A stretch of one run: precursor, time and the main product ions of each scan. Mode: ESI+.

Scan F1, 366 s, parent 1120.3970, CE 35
(178.285,100.00)
(244.093,47.15)
(357.141,30.71)
(1084.523,30.15)
(1109.536,39.52)
(1117.069,37.17)
(1117.202,31.22)
(1117.523,41.53)
(1117.667,39.49)
(1118.893,49.09)

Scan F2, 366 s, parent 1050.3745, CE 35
(244.094,13.42)
(319.199,9.01)
(357.142,9.31)
(470.226,9.93)
(709.341,9.74)
(955.480,9.00)
(1046.755,14.22)
(1047.663,10.58)
(1047.933,14.53)
(1050.379,100.00)

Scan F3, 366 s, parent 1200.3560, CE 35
(244.093,99.37)
(357.141,59.98)
(1109.541,71.45)
(1165.322,87.22)
(1165.569,73.60)
(1165.824,95.81)
(1166.074,58.62)
(1194.999,76.43)
(1195.987,75.54)
(1196.225,100.00)

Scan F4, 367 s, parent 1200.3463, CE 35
(1158.366,65.99)
(1158.559,84.26)
(1165.328,73.13)
(1165.576,85.57)
(1165.828,66.10)
(1166.077,67.98)
(1196.000,94.05)
(1196.445,63.81)
(1196.917,64.79)
(1197.237,100.00)

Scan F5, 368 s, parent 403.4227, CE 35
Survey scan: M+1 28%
(66.932,1.75)
(142.159,35.79)
(143.163,19.04)
(165.971,1.72)
(184.206,1.69)
(202.217,90.97)
(203.220,100.00)
(245.275,1.92)
(318.704,1.78)
(326.204,1.63)

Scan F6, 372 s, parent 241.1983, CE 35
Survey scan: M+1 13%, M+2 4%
(75.026,67.72)
(93.037,100.00)
(109.101,3.28)
(115.057,8.13)
(116.053,4.58)
(119.053,3.38)
(141.073,4.07)
(213.167,10.67)
(223.188,3.80)
(241.199,42.99)

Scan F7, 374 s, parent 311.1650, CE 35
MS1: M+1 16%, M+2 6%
(75.996,1.26)
(122.911,1.30)
(123.042,1.61)
(128.034,1.37)
(136.062,3.49)
(212.064,1.52)
(237.109,1.72)
(276.323,1.49)
(293.155,2.81)
(311.165,100.00)

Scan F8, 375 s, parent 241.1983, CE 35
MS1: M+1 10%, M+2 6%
(75.026,81.40)
(93.037,100.00)
(115.057,8.01)
(213.167,9.04)
(241.199,46.04)

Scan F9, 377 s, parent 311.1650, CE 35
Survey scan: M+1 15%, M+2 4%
(88.914,1.50)
(95.045,1.27)
(97.949,1.68)
(115.000,1.36)
(134.055,1.61)
(137.065,1.81)
(139.940,1.30)
(168.106,1.47)
(293.154,2.75)
(311.165,100.00)

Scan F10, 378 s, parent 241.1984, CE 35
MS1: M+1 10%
(75.026,79.69)
(79.054,3.52)
(81.070,3.52)
(93.036,100.00)
(95.085,5.14)
(115.057,11.12)
(116.052,6.14)
(151.025,3.58)
(213.167,4.69)
(241.198,37.99)

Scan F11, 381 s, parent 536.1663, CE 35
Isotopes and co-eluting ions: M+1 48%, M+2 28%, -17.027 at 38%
(73.047,9.59)
(149.045,27.91)
(167.055,17.83)
(281.051,34.13)
(299.062,100.00)
(344.977,20.28)
(359.029,11.76)
(415.038,16.46)
(503.108,24.52)
(519.140,9.50)

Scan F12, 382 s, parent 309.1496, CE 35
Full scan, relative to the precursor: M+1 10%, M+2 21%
(80.948,3.16)
(151.947,3.11)
(264.959,3.07)
(305.993,3.37)
(309.150,100.00)

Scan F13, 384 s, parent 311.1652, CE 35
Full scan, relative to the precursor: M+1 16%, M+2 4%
(123.042,1.98)
(136.062,1.25)
(137.058,1.17)
(145.837,1.14)
(195.099,2.49)
(227.096,1.35)
(293.155,1.76)
(311.165,100.00)

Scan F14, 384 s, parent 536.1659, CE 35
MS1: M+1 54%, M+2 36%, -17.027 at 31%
(73.047,8.68)
(149.045,24.10)
(167.055,16.61)
(281.051,30.91)
(299.062,100.00)
(344.977,18.42)
(359.029,8.66)
(415.037,16.27)
(503.109,22.72)
(519.140,9.25)

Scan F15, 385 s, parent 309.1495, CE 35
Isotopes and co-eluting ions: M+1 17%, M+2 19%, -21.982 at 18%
(72.049,2.64)
(87.081,2.13)
(122.013,2.43)
(131.037,2.09)
(309.150,100.00)

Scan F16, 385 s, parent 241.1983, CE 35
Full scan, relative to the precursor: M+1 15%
(59.031,4.73)
(67.054,3.41)
(75.026,64.89)
(80.092,2.97)
(81.070,3.39)
(93.036,100.00)
(115.057,7.06)
(116.053,5.33)
(213.167,5.25)
(241.199,42.92)

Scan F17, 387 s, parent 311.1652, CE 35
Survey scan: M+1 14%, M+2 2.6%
(95.085,1.32)
(100.075,1.04)
(100.851,1.07)
(126.872,1.18)
(137.065,1.42)
(210.794,1.17)
(226.135,1.22)
(251.126,1.15)
(293.155,2.26)
(311.165,100.00)

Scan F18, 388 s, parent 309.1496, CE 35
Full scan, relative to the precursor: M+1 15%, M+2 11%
(59.960,2.52)
(70.881,2.09)
(80.109,1.99)
(87.899,2.04)
(214.128,2.71)
(249.274,2.35)
(279.307,2.00)
(309.150,100.00)

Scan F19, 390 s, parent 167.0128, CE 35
(56.965,10.83)
(79.054,3.35)
(84.960,100.00)
(91.054,2.52)
(102.970,15.71)
(104.057,9.89)
(107.085,2.59)
(120.981,2.43)
(121.084,52.54)
(125.986,3.81)

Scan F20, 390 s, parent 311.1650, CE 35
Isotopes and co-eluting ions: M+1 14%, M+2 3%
(66.075,0.97)
(69.986,0.95)
(100.882,1.05)
(123.041,2.22)
(136.062,1.45)
(224.781,1.21)
(237.110,3.35)
(293.156,2.01)
(311.165,100.00)

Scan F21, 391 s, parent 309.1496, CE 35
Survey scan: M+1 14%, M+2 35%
(94.024,2.33)
(267.948,2.26)
(285.004,2.64)
(309.150,100.00)

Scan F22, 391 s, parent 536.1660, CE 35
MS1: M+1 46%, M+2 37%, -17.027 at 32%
(73.047,10.81)
(149.045,25.10)
(167.055,19.08)
(281.052,31.42)
(299.062,100.00)
(344.977,16.89)
(359.029,7.78)
(415.038,23.02)
(503.109,24.46)
(519.140,8.84)

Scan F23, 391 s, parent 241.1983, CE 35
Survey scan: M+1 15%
(75.026,65.28)
(77.042,2.75)
(81.070,2.83)
(93.037,100.00)
(115.057,7.82)
(116.053,4.67)
(119.052,2.94)
(135.000,2.96)
(213.167,4.17)
(241.199,41.99)

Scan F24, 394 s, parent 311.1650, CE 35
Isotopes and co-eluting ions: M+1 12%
(60.910,1.22)
(110.038,1.52)
(111.041,1.26)
(123.116,1.24)
(125.840,1.18)
(136.062,2.24)
(166.939,1.35)
(205.136,1.34)
(293.153,2.62)
(311.165,100.00)

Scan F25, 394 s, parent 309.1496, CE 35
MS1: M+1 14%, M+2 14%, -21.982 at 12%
(59.032,2.02)
(97.902,1.96)
(136.062,2.29)
(148.917,1.94)
(207.942,1.87)
(216.885,1.70)
(223.092,2.03)
(263.119,2.16)
(309.150,100.00)

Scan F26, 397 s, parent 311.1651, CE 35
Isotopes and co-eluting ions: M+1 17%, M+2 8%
(107.974,1.41)
(136.062,2.43)
(137.057,2.35)
(219.971,1.79)
(293.155,2.76)
(311.165,100.00)

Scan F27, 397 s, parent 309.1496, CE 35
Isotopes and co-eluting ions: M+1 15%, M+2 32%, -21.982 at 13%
(76.111,1.75)
(94.984,1.48)
(101.060,1.87)
(167.990,1.65)
(254.169,1.88)
(287.701,1.99)
(309.150,100.00)

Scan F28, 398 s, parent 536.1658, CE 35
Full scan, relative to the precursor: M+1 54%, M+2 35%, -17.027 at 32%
(73.047,11.37)
(149.045,29.05)
(167.055,21.25)
(281.051,39.09)
(299.062,100.00)
(344.977,23.12)
(359.030,10.81)
(415.038,20.28)
(503.109,30.40)
(519.139,9.94)

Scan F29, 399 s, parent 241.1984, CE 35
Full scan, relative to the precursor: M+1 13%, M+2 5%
(59.031,3.65)
(75.026,79.79)
(81.033,3.28)
(93.037,100.00)
(93.070,3.32)
(113.060,6.85)
(115.057,7.17)
(119.052,2.98)
(213.167,9.01)
(241.199,40.53)

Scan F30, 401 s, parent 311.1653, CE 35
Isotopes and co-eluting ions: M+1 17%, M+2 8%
(63.957,1.75)
(68.889,1.41)
(78.090,1.54)
(123.042,2.95)
(136.062,2.13)
(237.110,4.86)
(293.155,4.31)
(311.165,100.00)

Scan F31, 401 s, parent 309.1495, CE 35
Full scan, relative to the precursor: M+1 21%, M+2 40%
(80.948,1.82)
(156.136,1.71)
(309.150,100.00)

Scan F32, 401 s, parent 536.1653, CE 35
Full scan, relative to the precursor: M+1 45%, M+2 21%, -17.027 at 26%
(73.047,8.70)
(91.057,8.25)
(149.045,27.81)
(167.055,18.99)
(281.051,36.08)
(299.062,100.00)
(344.977,20.51)
(359.029,10.77)
(415.037,15.06)
(503.108,27.66)

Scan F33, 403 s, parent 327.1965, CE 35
(98.984,100.00)
(123.042,1.88)
(125.021,2.98)
(139.037,2.60)
(169.065,2.11)
(174.992,15.00)
(179.068,2.71)
(181.084,3.45)
(251.000,3.12)
(327.196,46.83)

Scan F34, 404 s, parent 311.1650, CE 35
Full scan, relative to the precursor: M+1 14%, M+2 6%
(123.042,3.41)
(133.916,2.21)
(134.985,1.91)
(136.061,2.32)
(137.057,4.44)
(177.119,1.92)
(204.189,1.98)
(237.110,2.81)
(293.155,3.56)
(311.165,100.00)

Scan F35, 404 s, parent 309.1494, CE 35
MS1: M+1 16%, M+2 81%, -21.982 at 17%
(70.947,1.86)
(84.082,2.11)
(146.124,2.07)
(275.068,2.26)
(309.150,100.00)

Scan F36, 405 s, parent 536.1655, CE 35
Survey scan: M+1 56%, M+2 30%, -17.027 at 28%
(73.047,10.24)
(149.045,29.57)
(167.055,20.54)
(281.051,37.87)
(299.062,100.00)
(344.977,23.46)
(359.029,9.41)
(415.038,24.02)
(503.108,28.10)
(519.139,8.45)

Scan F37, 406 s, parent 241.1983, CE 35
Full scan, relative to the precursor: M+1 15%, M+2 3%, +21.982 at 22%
(59.031,3.80)
(75.026,75.05)
(81.033,4.00)
(81.070,3.09)
(93.037,100.00)
(95.086,4.58)
(115.057,9.57)
(213.167,6.55)
(223.169,3.19)
(241.199,42.21)

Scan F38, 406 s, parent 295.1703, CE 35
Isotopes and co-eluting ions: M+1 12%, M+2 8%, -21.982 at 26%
(123.042,9.57)
(136.863,4.10)
(150.090,4.41)
(179.104,10.58)
(223.094,6.24)
(261.291,4.74)
(295.170,100.00)

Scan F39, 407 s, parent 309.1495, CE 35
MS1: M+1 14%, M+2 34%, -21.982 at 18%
(65.057,2.04)
(80.019,2.33)
(147.169,2.16)
(169.796,1.86)
(276.771,1.82)
(309.150,100.00)

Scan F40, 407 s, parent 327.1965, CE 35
(98.984,100.00)
(125.021,5.83)
(153.052,3.49)
(167.067,2.53)
(174.992,16.48)
(181.083,6.63)
(183.081,1.74)
(207.099,2.14)
(251.000,4.16)
(327.197,54.88)

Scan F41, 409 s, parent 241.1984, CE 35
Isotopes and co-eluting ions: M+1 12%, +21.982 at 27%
(55.054,3.22)
(75.026,78.56)
(93.037,100.00)
(95.086,3.14)
(107.086,3.99)
(115.057,5.87)
(120.849,3.12)
(213.168,8.13)
(223.170,3.12)
(241.199,38.33)

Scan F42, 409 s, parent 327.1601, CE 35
(98.984,100.00)
(125.021,7.18)
(139.036,3.52)
(153.052,4.57)
(167.068,3.79)
(174.992,16.14)
(181.083,4.43)
(221.115,2.86)
(241.086,3.40)
(327.160,19.19)

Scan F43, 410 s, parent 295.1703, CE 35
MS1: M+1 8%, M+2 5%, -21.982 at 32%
(75.026,6.05)
(93.037,4.52)
(129.839,3.36)
(130.979,3.33)
(183.872,3.64)
(277.161,3.70)
(295.170,100.00)

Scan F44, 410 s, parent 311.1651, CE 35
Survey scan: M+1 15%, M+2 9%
(75.026,4.59)
(93.036,7.33)
(123.042,4.79)
(136.062,5.41)
(147.042,3.00)
(181.083,3.52)
(187.007,3.03)
(251.126,4.28)
(293.154,5.21)
(311.165,100.00)

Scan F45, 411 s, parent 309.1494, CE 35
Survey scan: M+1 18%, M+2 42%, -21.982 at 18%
(81.960,2.42)
(108.112,2.55)
(153.851,2.85)
(309.150,100.00)

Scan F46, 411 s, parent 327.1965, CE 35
(98.984,100.00)
(125.021,4.43)
(139.036,5.39)
(141.034,2.41)
(153.052,3.43)
(167.068,3.53)
(174.992,11.29)
(181.084,5.83)
(251.000,4.29)
(327.197,50.00)

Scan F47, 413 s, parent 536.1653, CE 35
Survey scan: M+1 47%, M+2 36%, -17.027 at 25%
(73.047,7.08)
(149.045,26.64)
(167.055,15.80)
(281.051,31.47)
(283.031,7.32)
(299.062,100.00)
(344.977,18.19)
(359.029,9.23)
(415.037,16.32)
(503.108,24.39)

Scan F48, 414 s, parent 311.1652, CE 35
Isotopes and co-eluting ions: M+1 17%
(75.026,6.61)
(81.070,2.75)
(93.036,3.57)
(136.062,2.89)
(191.976,2.57)
(221.269,2.79)
(260.832,2.86)
(262.086,2.80)
(311.165,100.00)

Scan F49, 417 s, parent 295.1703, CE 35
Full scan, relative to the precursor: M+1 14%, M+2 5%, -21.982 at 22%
(75.026,2.05)
(80.066,2.42)
(87.071,2.11)
(93.037,4.20)
(97.064,2.05)
(185.868,3.04)
(195.050,2.04)
(230.920,2.40)
(277.162,2.63)
(295.170,100.00)

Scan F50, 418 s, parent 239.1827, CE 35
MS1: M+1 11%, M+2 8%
(75.026,58.35)
(81.070,5.52)
(93.037,100.00)
(95.085,3.84)
(115.057,11.44)
(116.053,14.18)
(119.052,4.75)
(129.073,6.05)
(133.068,4.25)
(239.183,19.43)

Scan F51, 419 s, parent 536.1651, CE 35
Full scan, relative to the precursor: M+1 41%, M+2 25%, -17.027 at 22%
(91.057,9.60)
(149.045,26.12)
(167.055,16.05)
(281.051,32.79)
(283.030,9.08)
(299.062,100.00)
(344.977,15.72)
(359.028,8.52)
(415.038,20.26)
(503.108,23.40)

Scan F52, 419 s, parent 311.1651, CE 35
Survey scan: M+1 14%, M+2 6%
(75.026,7.31)
(93.036,5.98)
(107.938,2.62)
(133.122,2.95)
(133.910,3.20)
(137.096,3.07)
(210.218,2.74)
(293.155,3.61)
(311.165,100.00)

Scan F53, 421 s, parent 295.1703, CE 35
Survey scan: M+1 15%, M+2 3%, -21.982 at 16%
(75.026,2.32)
(122.884,1.47)
(216.938,2.00)
(237.112,1.72)
(260.755,1.60)
(277.162,2.23)
(295.170,100.00)

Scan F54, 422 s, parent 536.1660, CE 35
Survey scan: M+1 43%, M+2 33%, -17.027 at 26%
(73.047,10.64)
(149.045,30.88)
(167.055,19.96)
(281.051,38.82)
(299.062,100.00)
(344.977,21.72)
(359.029,8.87)
(415.037,23.39)
(503.108,30.49)
(519.139,9.78)

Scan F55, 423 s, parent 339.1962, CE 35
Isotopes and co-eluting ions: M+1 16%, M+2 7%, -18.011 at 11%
(79.043,2.27)
(93.036,2.32)
(106.073,7.28)
(117.864,2.18)
(138.070,2.22)
(248.880,2.25)
(275.100,2.97)
(293.154,3.18)
(334.322,2.29)
(339.197,100.00)

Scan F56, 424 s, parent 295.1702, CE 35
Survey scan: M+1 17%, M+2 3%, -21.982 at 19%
(75.026,2.39)
(93.036,1.71)
(133.101,1.39)
(140.902,1.23)
(204.769,1.34)
(295.170,100.00)

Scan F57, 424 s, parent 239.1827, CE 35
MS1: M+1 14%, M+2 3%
(55.054,3.49)
(75.026,58.79)
(81.070,4.29)
(93.037,100.00)
(115.057,12.27)
(116.053,12.93)
(123.080,3.33)
(129.073,4.87)
(133.068,4.90)
(239.183,17.93)

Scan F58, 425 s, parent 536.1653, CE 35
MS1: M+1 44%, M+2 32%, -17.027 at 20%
(73.047,9.89)
(91.057,8.63)
(149.045,26.15)
(167.055,22.61)
(281.051,34.67)
(299.062,100.00)
(344.977,21.73)
(359.030,9.00)
(415.038,19.89)
(503.109,29.59)

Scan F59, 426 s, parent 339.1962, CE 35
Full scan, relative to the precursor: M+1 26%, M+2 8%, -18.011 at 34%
(75.026,2.57)
(83.085,3.04)
(93.036,2.45)
(95.085,2.33)
(107.879,2.18)
(150.108,2.17)
(284.033,2.13)
(288.113,2.33)
(293.154,2.85)
(339.196,100.00)

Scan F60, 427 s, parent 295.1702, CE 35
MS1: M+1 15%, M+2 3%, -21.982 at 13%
(75.026,1.67)
(90.977,1.29)
(93.036,1.93)
(123.081,1.08)
(221.891,1.06)
(270.860,1.16)
(295.170,100.00)

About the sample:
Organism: Homo sapiens
MS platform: Thermo Orbitrap Fusion Lumos Tribrid
Study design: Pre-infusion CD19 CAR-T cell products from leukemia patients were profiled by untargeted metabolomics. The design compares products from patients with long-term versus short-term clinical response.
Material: pre-infusion CD19 CAR-T cells
Method: reversed-phase positive mode
Clinical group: leukemia
Run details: sample source: CAR-T cells; outcome: Long term responders
Study: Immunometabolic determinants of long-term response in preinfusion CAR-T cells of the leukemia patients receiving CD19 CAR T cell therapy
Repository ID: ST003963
